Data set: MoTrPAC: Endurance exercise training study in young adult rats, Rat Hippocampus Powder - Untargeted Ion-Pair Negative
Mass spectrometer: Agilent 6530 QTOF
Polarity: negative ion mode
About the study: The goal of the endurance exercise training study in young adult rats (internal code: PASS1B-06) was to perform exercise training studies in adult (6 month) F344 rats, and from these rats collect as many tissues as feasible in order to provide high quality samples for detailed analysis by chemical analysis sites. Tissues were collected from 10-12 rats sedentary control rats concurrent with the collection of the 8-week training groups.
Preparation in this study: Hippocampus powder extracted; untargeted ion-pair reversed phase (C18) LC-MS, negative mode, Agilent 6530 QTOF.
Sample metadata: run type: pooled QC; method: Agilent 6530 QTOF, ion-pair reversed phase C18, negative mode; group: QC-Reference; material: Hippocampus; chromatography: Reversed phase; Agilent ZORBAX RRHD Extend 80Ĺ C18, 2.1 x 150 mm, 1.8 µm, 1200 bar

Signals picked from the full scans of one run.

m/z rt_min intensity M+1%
665.094 14.82 9.1e3 27
544.272 14.82 7.4e3 33
835.050 14.82 6.3e3 29
325.184 14.83 2.0e5 -
326.192 14.83 6.0e4 -
589.389 14.83 3.3e4 42
410.162 14.83 2.6e4 22
327.190 14.83 1.4e4 17
386.237 14.83 6.9e3 35
920.027 14.83 5.7e3 28
293.179 14.85 1.6e4 16
495.139 14.85 1.2e4 24
580.117 14.85 1.1e4 24
407.187 14.85 9.8e3 25
496.313 14.85 6.0e3 -
557.383 14.85 5.5e3 37
555.305 14.87 1.0e4 38
552.332 14.87 7.2e3 47
844.518 14.90 6.5e3 46
666.298 14.90 5.2e3 -
750.072 14.92 6.6e3 -
609.365 14.92 6.5e3 34
629.322 14.93 1.7e4 38
524.279 14.93 8.1e3 31
626.346 14.95 1.4e4 36
860.254 14.97 1.0e4 34
945.231 14.97 7.9e3 38
585.255 14.97 6.0e3 37
868.519 14.97 5.9e3 61
548.319 14.97 5.0e3 28
605.321 14.98 1.3e5 29
602.347 14.98 1.2e5 34
500.279 14.98 2.8e4 27
690.299 14.98 1.6e4 34
684.349 14.98 1.3e4 35
687.325 14.98 1.1e4 38
571.291 14.98 1.0e4 -
775.276 14.98 8.5e3 33
1148.653 14.98 8.0e3 68
718.418 15.00 2.2e4 42
655.422 15.00 1.1e4 43
130.944 15.00 5.0e3 -
146.966 15.02 2.9e4 -
1124.654 15.02 1.2e4 51
543.306 15.02 6.6e3 -
540.331 15.02 5.6e3 33
476.279 15.03 1.9e4 25
578.347 15.05 2.1e5 33
581.321 15.05 2.0e5 30
339.200 15.05 6.8e4 23
666.299 15.05 2.3e4 36
660.349 15.05 2.0e4 31
1100.654 15.05 2.0e4 64
663.324 15.05 1.9e4 33
603.402 15.05 1.1e4 38
751.277 15.05 1.1e4 33
858.533 15.05 1.0e4 40
1185.631 15.05 9.2e3 60
921.231 15.05 8.7e3 35
362.237 15.05 8.6e3 24
424.178 15.05 7.9e3 -
1097.679 15.05 6.6e3 61
1091.187 15.05 5.6e3 -
745.327 15.05 5.5e3 35
748.303 15.05 5.0e3 34
836.253 15.07 1.4e4 33
1006.208 15.07 7.7e3 27
583.283 15.10 6.3e3 -
325.159 15.12 1.2e4 -
595.339 15.12 1.1e4 37
979.941 15.12 8.7e3 32
311.144 15.12 7.8e3 -
639.275 15.13 9.7e3 25
897.162 15.13 8.1e3 45
557.278 15.15 1.1e5 -
554.304 15.15 8.7e4 31
326.168 15.15 3.2e4 13
642.249 15.15 1.8e4 -
727.219 15.15 1.3e4 -
388.223 15.15 1.2e4 -
812.191 15.15 1.1e4 28
636.300 15.15 1.1e4 -
522.243 15.15 6.3e3 -
559.283 15.15 6.1e3 -
1052.571 15.15 5.9e3 -
808.536 15.15 5.9e3 54
982.991 15.20 2.1e4 -
741.809 15.20 5.1e3 -
311.169 15.22 8.8e3 -
61.989 15.23 1.2e5 -
301.218 15.23 2.6e4 24
607.337 15.23 1.6e4 30
544.328 15.23 1.4e4 38
604.363 15.23 1.4e4 29
386.195 15.23 1.1e4 21
383.221 15.23 9.6e3 22
255.233 15.23 8.4e3 20
527.337 15.23 6.1e3 -
524.319 15.23 6.1e3 28
478.295 15.23 5.1e3 -
583.336 15.25 1.8e4 27
580.363 15.25 1.5e4 -
59.014 15.25 8.0e3 -
146.966 15.27 3.4e4 -
441.223 15.27 1.1e4 18
526.200 15.27 5.5e3 19
796.550 15.27 5.3e3 57
362.195 15.28 3.2e4 24
359.220 15.28 2.9e4 23
577.424 15.28 2.2e4 41
555.440 15.28 1.5e4 30
444.198 15.28 9.9e3 22
277.217 15.30 1.3e5 21
772.550 15.30 1.2e5 40
452.278 15.30 2.0e4 27
527.408 15.30 1.4e4 33
854.552 15.30 1.2e4 57
857.528 15.30 9.1e3 53
947.610 15.30 6.1e3 57
554.347 15.32 6.6e5 31
557.322 15.32 4.2e5 28
1052.654 15.32 9.0e4 54
227.202 15.32 5.7e4 13
636.349 15.32 5.4e4 32
1049.679 15.32 5.0e4 60
722.534 15.32 4.8e4 47
639.324 15.32 3.8e4 31
1137.631 15.32 2.5e4 51
312.179 15.32 1.4e4 18
480.309 15.32 1.2e4 36
724.302 15.32 6.3e3 35
804.537 15.32 6.1e3 55
455.411 15.32 5.6e3 37
143.991 15.32 5.1e3 -
642.299 15.33 3.1e4 31
309.205 15.33 1.5e4 19
721.327 15.33 1.0e4 32
1134.656 15.33 9.9e3 57
718.353 15.33 9.9e3 33
540.332 15.33 7.7e3 47
391.208 15.33 6.6e3 19
1131.682 15.33 6.2e3 81
727.276 15.35 1.3e4 30
812.254 15.37 1.5e4 29
897.231 15.37 1.1e4 29
982.209 15.37 8.0e3 30
413.292 15.37 6.1e3 -
1067.186 15.38 5.6e3 30
478.294 15.40 2.0e4 28
1078.668 15.42 1.1e4 69
662.365 15.42 1.0e4 36
1163.647 15.42 5.5e3 53
580.362 15.43 9.9e4 32
583.337 15.43 9.5e4 29
774.566 15.43 2.6e4 40
748.551 15.43 2.1e4 49
668.314 15.43 1.3e4 37
665.340 15.43 9.8e3 33
753.292 15.43 7.6e3 33
923.247 15.43 6.3e3 35
537.416 15.43 6.2e3 38
253.217 15.45 1.8e5 16
335.221 15.45 4.1e4 17
338.195 15.45 3.3e4 29
529.424 15.45 2.4e4 36
507.442 15.45 2.3e4 36
417.224 15.45 1.3e4 19
420.198 15.45 1.3e4 24
838.270 15.45 8.6e3 34
611.427 15.45 7.2e3 48
499.228 15.45 5.9e3 26
502.201 15.45 5.8e3 31
1008.224 15.45 5.0e3 40
327.233 15.47 1.3e5 27
603.440 15.47 2.1e4 46
409.236 15.47 2.1e4 23
848.581 15.47 1.4e4 57
822.567 15.47 1.1e4 56
677.455 15.47 1.0e4 43
494.214 15.47 5.8e3 29
412.211 15.48 3.0e4 26
599.321 15.50 6.9e4 30
413.291 15.50 7.1e3 33
684.298 15.52 9.9e3 31
579.439 15.53 1.0e4 50
653.455 15.53 5.3e3 -
654.457 15.53 5.0e3 -
436.283 15.55 2.3e4 30
824.582 15.55 7.5e3 64
737.486 15.55 6.7e3 48
521.260 15.55 5.8e3 31
558.260 15.55 5.0e3 43
388.210 15.57 1.1e5 23
629.455 15.57 9.5e4 45
473.282 15.57 8.1e4 29
385.236 15.57 6.4e4 26
607.472 15.57 3.5e4 40
470.213 15.57 2.1e4 27
467.239 15.57 1.8e4 33
714.432 15.57 1.5e4 51
798.564 15.57 1.3e4 48
711.458 15.57 1.3e4 45
473.188 15.57 1.2e4 27
955.677 15.57 9.6e3 59
552.217 15.57 8.0e3 28
549.242 15.57 7.4e3 37
555.191 15.57 5.6e3 30
303.233 15.58 4.2e5 25
524.299 15.58 1.9e4 24
541.326 15.58 6.4e3 36
445.332 15.58 6.3e3 35
485.143 15.58 5.8e3 30
390.268 15.60 6.6e3 21
538.351 15.60 6.3e3 42
605.455 15.62 6.6e4 44
687.458 15.62 1.3e4 38
907.676 15.62 1.0e4 61
690.432 15.62 7.6e3 42
571.337 15.63 5.8e3 39
800.580 15.63 5.6e3 49
788.582 15.65 1.2e4 48
774.565 15.65 1.1e4 47
462.299 15.65 1.1e4 29
568.362 15.65 8.1e3 -
751.411 15.65 5.7e3 42
279.233 15.67 2.3e6 19
581.456 15.67 4.1e5 39
559.474 15.67 3.1e5 38
361.236 15.67 1.7e5 20
663.459 15.67 9.8e4 42
883.678 15.67 6.7e4 64
443.239 15.67 3.7e4 27
666.433 15.67 3.2e4 40
124.984 15.67 2.9e4 -
965.681 15.67 2.9e4 64
745.461 15.67 2.5e4 45
748.436 15.67 1.5e4 42
461.144 15.67 1.4e4 27
1047.683 15.67 8.6e3 78
327.196 15.67 6.5e3 26
827.464 15.67 6.0e3 58
241.217 15.67 5.7e3 23
830.438 15.67 5.3e3 58
1185.898 15.67 5.1e3 93
364.211 15.68 1.5e5 22
446.214 15.68 3.0e4 25
525.242 15.68 1.6e4 23
528.217 15.68 1.4e4 25
609.525 15.68 6.0e3 40
449.188 15.70 1.3e4 26
610.220 15.70 6.2e3 -
531.192 15.72 7.3e3 30
933.692 15.72 7.0e3 54
631.470 15.73 4.0e4 40
713.474 15.73 7.4e3 44
716.448 15.73 7.0e3 55
681.487 15.73 6.3e3 -
329.249 15.75 1.1e5 24
414.226 15.75 2.1e4 27
411.252 15.75 1.6e4 29
480.310 15.75 5.7e3 -
496.229 15.75 5.6e3 28
802.597 15.77 9.9e3 47
540.366 15.77 7.3e3 34
543.342 15.78 8.6e3 40
667.356 15.78 6.0e3 -
569.457 15.78 5.3e3 44
983.994 15.78 5.2e3 25
585.352 15.80 6.2e4 -
582.378 15.80 4.6e4 31
267.233 15.80 2.3e4 21
755.308 15.80 9.6e3 35
352.211 15.80 8.5e3 23
349.236 15.80 7.4e3 29
664.381 15.80 5.9e3 -
415.307 15.82 7.3e3 29
59.014 15.85 1.5e4 -
389.297 15.85 1.3e4 24
1081.718 15.87 6.4e3 13
996.742 15.87 6.2e3 8
569.358 15.87 5.8e3 34
656.832 15.87 5.4e3 -
656.473 15.87 5.1e3 66
741.809 15.88 7.4e3 -
911.764 15.88 6.9e3 -
571.854 15.88 5.4e3 -
593.479 15.90 1.2e4 31
305.249 15.92 6.0e4 27
390.226 15.92 1.6e4 26
387.252 15.92 1.4e4 23
826.786 15.92 6.6e3 -
472.229 15.92 5.9e3 31
1166.696 15.92 5.5e3 -
469.255 15.92 5.0e3 -
735.243 15.93 5.9e3 22
565.287 15.95 1.4e4 25
650.266 15.95 6.9e3 29
480.310 15.97 6.8e4 25
415.307 15.97 1.3e4 25
1010.240 15.97 9.9e3 32
1003.673 15.97 8.7e3 57
828.612 15.97 7.0e3 53
562.314 15.97 6.7e3 36
1180.196 15.97 5.2e3 41
585.353 15.98 2.9e5 29
664.381 15.98 3.5e4 34
670.330 15.98 2.9e4 29
840.286 15.98 1.9e4 31
755.308 15.98 1.5e4 40
925.263 15.98 1.4e4 34
1095.217 15.98 7.4e3 36
749.359 15.98 7.0e3 40
746.383 15.98 6.3e3 33
752.333 15.98 6.2e3 37
568.363 15.98 5.0e3 -
582.378 16.00 3.8e5 30
1108.717 16.00 3.1e4 57
667.355 16.00 2.8e4 35
1105.741 16.00 1.2e4 64
1193.693 16.00 1.2e4 59
611.526 16.00 8.7e3 60
355.265 16.00 5.2e3 27
778.597 16.03 2.4e5 46
860.600 16.03 4.5e4 49
863.576 16.03 1.7e4 50
583.469 16.03 1.0e4 33
1056.819 16.05 1.2e4 67
945.577 16.05 8.3e3 42
942.603 16.05 7.2e3 67
1138.821 16.05 6.7e3 80
255.233 16.07 2.0e6 16
511.474 16.07 3.8e5 35
533.456 16.07 2.6e5 34
337.236 16.07 1.4e5 20
340.211 16.07 1.2e5 18
615.458 16.07 6.1e4 41
419.239 16.07 3.4e4 28
811.677 16.07 3.0e4 51
422.214 16.07 2.6e4 22
618.433 16.07 2.0e4 35
697.461 16.07 1.6e4 41
893.680 16.07 1.4e4 67
501.242 16.07 1.3e4 26
504.217 16.07 1.1e4 30
975.683 16.07 5.1e3 60
425.188 16.08 9.7e3 23
700.436 16.08 8.7e3 47
437.144 16.08 7.8e3 20
779.464 16.08 5.7e3 45
586.220 16.08 5.4e3 38
507.191 16.10 5.0e3 36
641.474 16.12 1.9e4 37
559.471 16.13 7.4e4 38
537.489 16.13 7.0e4 40
863.708 16.13 1.0e4 49
644.449 16.13 8.3e3 44
889.591 16.13 5.2e3 59
804.612 16.15 5.0e4 52
886.614 16.15 1.1e4 51
416.242 16.15 7.8e3 29
331.264 16.16 9.5e4 24
717.505 16.16 1.1e4 45
449.232 16.16 8.9e3 -
281.249 16.18 2.8e6 19
563.505 16.18 5.4e5 40
585.487 16.18 4.1e5 39
363.252 16.18 1.7e5 23
366.226 16.18 1.6e5 22
667.489 16.18 1.0e5 42
635.502 16.18 3.5e4 48
670.464 16.18 2.7e4 43
749.492 16.18 2.4e4 46
527.258 16.18 1.6e4 26
463.159 16.18 1.6e4 24
451.204 16.18 1.4e4 -
939.739 16.18 9.2e3 59
413.267 16.18 7.4e3 35
889.724 16.20 6.0e4 58
445.255 16.20 3.8e4 25
971.727 16.20 2.6e4 69
1053.729 16.20 8.1e3 66
831.495 16.20 6.3e3 36
611.543 16.20 5.7e3 -
755.442 16.20 5.4e3 41
752.467 16.21 1.4e4 44
530.232 16.23 1.4e4 26
533.207 16.23 8.8e3 26
612.235 16.23 6.4e3 36
615.209 16.23 5.9e3 27
448.229 16.25 3.5e4 -
609.261 16.25 5.5e3 -
464.314 16.28 2.2e4 33
980.016 16.28 9.5e3 -
549.292 16.28 5.2e3 27
551.504 16.30 5.5e3 33
573.485 16.31 8.1e3 40
269.249 16.33 1.8e4 21
351.252 16.33 6.4e3 -
354.226 16.35 6.0e3 -
445.369 16.40 1.2e4 38
